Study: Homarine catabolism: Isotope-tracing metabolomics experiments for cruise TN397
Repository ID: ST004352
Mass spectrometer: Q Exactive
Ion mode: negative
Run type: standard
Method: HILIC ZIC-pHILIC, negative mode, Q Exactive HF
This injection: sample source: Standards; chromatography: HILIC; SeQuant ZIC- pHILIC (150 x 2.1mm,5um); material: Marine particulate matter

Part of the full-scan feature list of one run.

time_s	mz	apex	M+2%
357	179.093	5.1e4	-
357	176.046	4.9e4	-
358	95.979	4.8e5	-
358	172.957	2.5e5	-
358	248.766	7.6e4	-
358	112.014	5.9e4	-
358	187.098	4.7e4	-
358	105.983	6.1e4	-
358	106.097	6.0e4	-
358	192.089	4.9e4	-
358	124.059	4.4e4	-
358	80.011	4.3e4	-
359	61.018	4.8e5	-
359	174.078	1.8e5	-
359	61.002	1.6e5	-
359	94.040	1.4e5	-
359	147.030	1.1e5	-
359	229.085	7.4e4	-
359	170.047	7.2e4	-
359	137.071	6.5e4	-
359	257.116	5.9e4	-
359	131.044	5.8e4	-
359	172.051	5.5e4	-
359	172.070	5.3e4	-
359	154.061	5.2e4	-
359	107.060	5.0e4	-
359	180.077	4.7e4	-
359	132.019	4.6e4	-
360	134.059	9.1e4	-
362	182.047	5.8e4	-
362	199.062	5.5e4	-
363	117.020	1.1e5	-
363	189.089	5.4e4	-
364	201.089	9.0e4	-
364	74.993	5.4e4	-
364	147.056	4.8e4	-
365	224.094	6.1e4	-
365	71.013	5.9e4	-
365	227.120	4.8e4	-
365	135.038	4.3e4	-
366	137.046	6.8e4	-
366	213.074	6.2e4	-
368	61.017	4.0e5	-
369	135.970	9.9e4	-
369	115.006	5.3e4	-
369	248.767	4.1e4	-
370	221.155	5.0e4	-
371	178.062	6.3e4	-
371	137.045	5.8e4	-
371	108.044	4.9e4	-
372	61.037	7.9e4	-
374	114.935	7.4e4	-
374	82.960	5.9e4	-
374	311.169	5.0e4	-
374	137.054	4.8e4	-
374	300.980	4.7e4	-
374	109.941	4.6e4	-
374	80.011	4.1e4	-
374	112.014	3.9e4	-
375	134.046	1.6e5	-
375	149.054	6.0e4	-
375	199.170	5.2e4	-
375	170.047	4.4e4	-
376	147.056	5.3e4	-
376	129.030	4.1e4	-
377	235.121	9.5e4	-
377	61.010	5.3e4	-
378	238.128	6.4e4	-
378	157.012	4.6e4	-
378	178.073	4.5e4	-
379	136.040	3.7e5	-
379	188.094	1.2e5	-
379	117.019	9.4e4	-
379	125.054	8.6e4	-
379	151.051	7.1e4	-
379	158.035	5.1e4	-
379	119.044	4.7e4	-
379	107.060	4.7e4	-
379	159.031	4.4e4	-
380	61.027	9.4e4	-
380	223.074	4.1e4	-
380	117.928	3.9e4	-
381	78.966	5.4e4	-
382	134.046	1.2e5	-
382	91.039	5.8e4	-
382	71.013	6.1e4	-
383	239.113	3.9e4	-
384	61.005	7.9e4	-
384	80.916	5.0e4	-
384	108.032	4.8e4	-
384	255.100	3.9e4	-
386	61.017	5.1e5	-
387	85.003	5.1e4	-
389	311.170	5.3e4	-
390	265.045	6.9e4	-
390	139.937	4.6e4	-
391	487.133	8.2e4	-
392	175.062	4.0e5	-
392	135.067	3.6e5	-
392	202.073	3.0e5	-
392	160.062	2.4e5	-
392	173.046	1.7e5	-
392	225.089	1.6e5	-
392	94.040	1.5e5	-
392	117.019	1.3e5	-
392	201.089	1.3e5	-
392	146.046	1.2e5	-
392	188.057	1.2e5	-
392	169.051	1.1e5	-
392	126.066	1.1e5	-
392	139.051	1.0e5	-
392	158.035	9.4e4	-
392	229.085	8.9e4	-
392	114.055	8.3e4	-
392	205.073	8.3e4	-
392	200.057	7.7e4	-
392	110.071	7.6e4	-
392	119.048	7.6e4	-
392	192.089	7.4e4	-
392	255.101	6.8e4	-
392	227.105	6.7e4	-
392	159.030	6.5e4	-
392	103.029	5.7e4	-
392	176.046	5.6e4	-
392	129.030	4.6e4	-
392	185.046	4.4e4	-
393	87.044	4.0e5	-
393	172.062	3.2e5	-
393	108.019	2.8e5	-
393	200.094	2.0e5	-
393	119.024	1.7e5	-
393	190.073	1.7e5	-
393	187.062	1.6e5	-
393	110.024	1.4e5	-
393	201.078	1.2e5	-
393	174.067	1.1e5	-
393	149.083	1.1e5	-
393	112.051	1.1e5	-
393	155.036	9.6e4	-
393	203.094	9.1e4	-
393	211.074	7.8e4	-
393	150.030	7.7e4	-
393	93.020	7.4e4	-
393	96.044	7.1e4	-
393	149.071	5.6e4	-
393	137.054	5.4e4	-
393	139.062	5.0e4	-
393	214.110	4.0e4	-
393	76.987	3.5e5	-
393	144.056	2.7e5	-
393	161.083	1.9e5	-
393	279.039	1.7e5	-
393	134.046	1.4e5	-
393	112.022	1.2e5	-
393	204.089	9.3e4	-
393	157.012	6.1e4	-
393	77.969	5.9e4	-
393	152.035	5.5e4	-
393	164.065	5.0e4	-
394	154.061	8.0e4	-
394	61.037	7.7e4	-
394	193.073	7.1e4	-
394	72.992	7.1e4	-
394	99.055	7.0e4	-
394	97.003	6.5e4	-
394	199.170	6.3e4	-
394	237.089	4.5e4	-
396	71.013	7.2e4	-
396	80.011	5.8e4	-
397	82.960	5.9e4	-
397	572.116	5.6e4	-
398	129.055	4.4e4	-
399	123.027	1.1e5	-
399	454.151	6.3e4	-
399	109.941	4.5e4	-
400	235.121	6.6e4	-
401	61.027	9.0e4	-
401	336.328	4.6e4	-
403	187.073	5.2e4	-
404	173.083	3.6e5	-
404	200.094	2.6e5	-
404	174.078	1.8e5	-
404	225.089	1.7e5	-
404	165.078	1.5e5	-
404	137.046	1.5e5	-
404	174.067	1.4e5	-
404	204.089	1.4e5	-
404	191.093	1.4e5	-
404	178.062	1.3e5	-
404	146.054	1.2e5	-
404	200.057	9.8e4	-
404	159.030	9.5e4	-
404	147.056	9.0e4	-
404	169.051	8.9e4	-
404	196.063	8.5e4	-
404	228.089	8.1e4	-
404	80.024	7.5e4	-
404	170.047	6.6e4	-
404	191.057	6.3e4	-
404	137.054	5.9e4	-
